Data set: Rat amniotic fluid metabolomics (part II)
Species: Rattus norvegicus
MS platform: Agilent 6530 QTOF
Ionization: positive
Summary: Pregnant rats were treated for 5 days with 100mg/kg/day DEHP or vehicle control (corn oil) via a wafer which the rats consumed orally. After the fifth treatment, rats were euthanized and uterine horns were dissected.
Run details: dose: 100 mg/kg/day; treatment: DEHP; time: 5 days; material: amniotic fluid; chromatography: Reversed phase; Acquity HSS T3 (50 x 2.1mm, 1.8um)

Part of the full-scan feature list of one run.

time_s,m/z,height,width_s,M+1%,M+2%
326,85.048,1.9e3,4,-,-
326,194.126,3.6e3,18,-,-
326,127.992,2.1e3,6,-,-
326,143.965,1.9e3,4,-,-
327,132.103,5.9e3,240,-,-
327,116.035,2.0e3,19,-,-
328,171.016,2.3e3,5,-,-
329,142.970,3.2e3,10,-,-
329,185.002,1.8e3,3,-,-
330,61.011,2.2e3,6,-,-
330,178.123,1.8e3,66,-,-
331,144.002,3.0e3,15,-,-
331,185.004,2.0e3,3,-,-
334,86.098,2.6e3,197,-,-
336,197.130,8.1e3,5,15,-
336,170.993,1.8e3,20,-,-
337,118.087,3.2e3,188,-,-
338,537.504,2.8e3,14,-,-
338,281.101,2.2e3,4,-,-
339,129.985,3.4e3,23,-,-
339,184.998,2.1e3,5,-,-
340,537.255,2.1e3,12,-,-
344,127.986,2.5e3,31,-,-
344,151.038,2.2e3,61,-,-
345,129.981,3.1e3,19,-,-
346,229.062,2.5e3,5,-,-
347,334.142,6.1e3,9,19,-
347,143.035,2.5e3,51,-,-
355,305.160,2.1e3,3,-,-
358,116.070,2.3e3,103,-,-
359,143.999,3.0e3,22,-,-
360,423.260,2.1e3,8,-,-
360,136.042,1.8e3,14,-,-
360,305.158,6.2e3,5,15,-
360,423.265,1.9e3,7,-,-
364,144.987,1.8e3,31,-,-
364,149.004,2.0e3,61,-,-
365,170.989,1.9e3,23,-,-
366,380.197,2.6e3,5,-,-
366,184.998,2.3e3,24,-,-
367,213.110,2.0e3,5,-,-
367,198.084,1.9e3,4,-,-
368,263.140,2.1e3,27,-,-
372,129.983,4.1e3,27,-,-
375,162.539,1.9e3,6,-,-
376,267.081,2.8e3,7,-,-
376,185.000,1.9e3,4,-,-
377,245.096,7.0e3,5,-,-
378,170.992,1.8e3,9,-,-
378,136.041,1.8e3,12,-,-
379,203.140,2.6e3,3,19,-
379,128.988,2.1e3,58,-,-
380,160.133,5.5e3,5,-,-
381,317.140,1.9e3,6,-,-
382,171.100,3.0e3,7,16,-
382,158.999,2.9e3,57,-,-
383,385.127,3.5e3,7,-,-
385,85.044,2.1e3,60,-,-
386,136.041,1.9e3,7,-,-
388,184.996,2.2e3,13,-,-
388,233.092,1.8e3,7,-,-
389,143.033,2.6e3,22,-,-
389,185.129,1.8e3,4,-,-
390,185.126,2.3e3,5,-,-
391,129.981,3.8e3,17,-,-
391,170.989,1.9e3,12,-,-
395,329.140,3.7e3,7,24,-
396,369.131,5.5e3,7,21,-
396,182.565,3.2e3,7,-,-
396,311.129,1.8e3,7,30,-
397,234.080,1.9e3,7,-,-
397,139.112,8.6e3,4,-,-
397,155.038,3.0e3,5,14,-
398,127.557,5.6e3,4,-,-
398,259.086,5.1e3,5,-,-
398,118.552,2.6e3,5,-,-
398,59.050,2.5e3,4,-,-
400,263.126,2.0e3,4,-,-
400,170.990,1.9e3,17,-,-
401,184.997,2.3e3,12,-,-
402,123.004,2.0e3,59,-,-
403,183.064,3.2e3,6,-,-
404,184.999,2.2e3,9,-,-
405,285.072,2.1e3,5,-,-
408,143.034,2.2e3,24,-,-
408,196.096,2.1e3,6,-,-
409,144.986,1.8e3,51,-,-
411,246.019,3.2e3,4,-,-
411,230.024,1.9e3,4,-,-
412,255.128,6.0e3,5,18,-
413,170.991,1.9e3,33,-,-
415,184.996,2.5e3,7,-,-
416,207.100,2.9e3,4,-,-
419,215.128,2.3e3,4,-,-
420,127.986,2.6e3,69,-,-
422,260.186,3.7e3,5,-,-
422,349.184,7.0e3,5,17,-
424,297.140,3.5e3,4,-,-
425,299.154,3.6e3,5,22,-
426,184.998,2.4e3,5,-,-
429,196.095,5.1e3,6,-,-
429,174.112,3.6e3,6,-,-
430,127.042,2.3e3,7,-,-
433,194.118,4.8e3,180,-,-
434,263.126,2.2e3,6,-,-
435,85.043,2.3e3,54,-,-
436,116.031,2.0e3,7,-,-
436,215.126,5.4e3,5,13,-
438,116.069,2.0e3,10,-,-
441,116.029,2.3e3,117,-,-
442,219.099,2.0e3,5,-,-
444,140.068,2.0e3,113,-,-
444,426.124,4.9e3,5,25,-
444,203.080,4.4e3,4,26,-
445,329.140,9.0e3,5,23,-
445,182.565,7.9e3,6,-,-
445,311.130,4.0e3,6,22,-
445,203.078,3.8e3,4,30,-
445,215.125,2.3e3,7,-,-
448,186.996,1.8e3,21,-,-
451,116.069,2.1e3,29,-,-
452,170.989,2.0e3,21,-,-
452,143.033,2.2e3,90,-,-
452,136.042,1.8e3,8,-,-
455,134.040,1.9e3,62,-,-
457,377.147,2.7e3,4,-,-
458,181.085,7.1e3,6,-,-
458,923.012,1.9e3,48,-,-
458,147.057,5.7e3,5,14,-
460,211.144,6.1e3,5,-,-
460,362.243,4.4e3,10,27,-
461,151.037,2.2e3,108,-,-
462,230.079,3.2e3,6,-,-
462,208.099,2.9e3,6,-,-
463,178.123,1.8e3,85,-,-
465,143.999,4.4e3,112,-,-
465,227.091,1.8e3,5,-,-
466,197.089,1.9e3,5,-,-
466,241.108,1.9e3,10,24,-
467,136.040,2.0e3,10,-,-
468,85.043,2.5e3,12,-,-
473,263.091,2.5e3,4,-,-
474,239.092,3.2e3,4,-,-
474,211.143,3.0e3,4,-,-
474,128.106,2.1e3,8,-,-
477,393.210,6.1e3,4,19,-
478,184.997,2.9e3,27,-,-
482,149.003,2.3e3,133,-,-
484,170.990,2.0e3,35,-,-
486,211.143,4.9e3,4,16,-
486,222.960,1.8e3,116,-,-
488,170.988,1.8e3,10,-,-
489,115.959,2.2e3,180,-,-
490,149.005,2.0e3,6,-,-
490,275.082,2.9e3,5,-,-
491,136.041,2.1e3,37,-,-
491,116.069,2.0e3,112,-,-
492,142.049,2.3e3,2,-,-
492,226.107,2.4e3,8,-,-
492,204.124,2.1e3,8,-,-
493,225.111,3.5e3,7,-,-
495,85.043,2.6e3,14,-,-
498,184.995,3.0e3,15,-,-
499,197.112,4.0e3,6,-,-
500,383.431,1.8e3,4,-,-
502,151.037,2.2e3,15,-,-
504,143.998,4.1e3,35,-,-
504,176.071,2.8e3,6,-,-
504,144.986,1.8e3,49,-,-
505,183.100,4.1e3,4,-,-
505,923.012,2.0e3,64,-,-
506,143.107,5.3e3,5,-,-
506,186.996,1.9e3,5,-,-
507,466.217,3.0e3,5,-,-
508,177.069,2.1e3,5,-,-
508,412.210,3.9e3,7,23,-
509,434.191,1.9e3,7,-,-
510,234.581,9.7e3,8,8,-
510,731.239,7.8e3,7,43,-
510,473.115,4.6e3,7,-,-
510,204.562,4.0e3,8,-,-
510,214.070,3.8e3,9,-,-
510,212.586,3.8e3,8,-,-
510,774.233,2.7e3,7,-,-
510,483.122,2.6e3,8,-,-
510,447.076,2.5e3,8,31,-
510,184.564,1.8e3,3,-,-
510,297.150,5.9e3,5,22,-
510,777.241,3.8e3,7,-,-
510,742.745,3.1e3,5,-,-
510,361.165,2.2e3,6,28,-
511,737.255,7.0e3,6,53,26
511,304.123,6.4e3,6,41,-
511,301.145,5.3e3,6,26,-
511,335.123,5.1e3,5,42,-
511,904.306,4.9e3,5,119,-
511,191.571,4.8e3,8,-,-
511,221.133,3.5e3,4,-,-
511,385.106,3.4e3,6,30,-
511,778.237,3.2e3,5,40,-
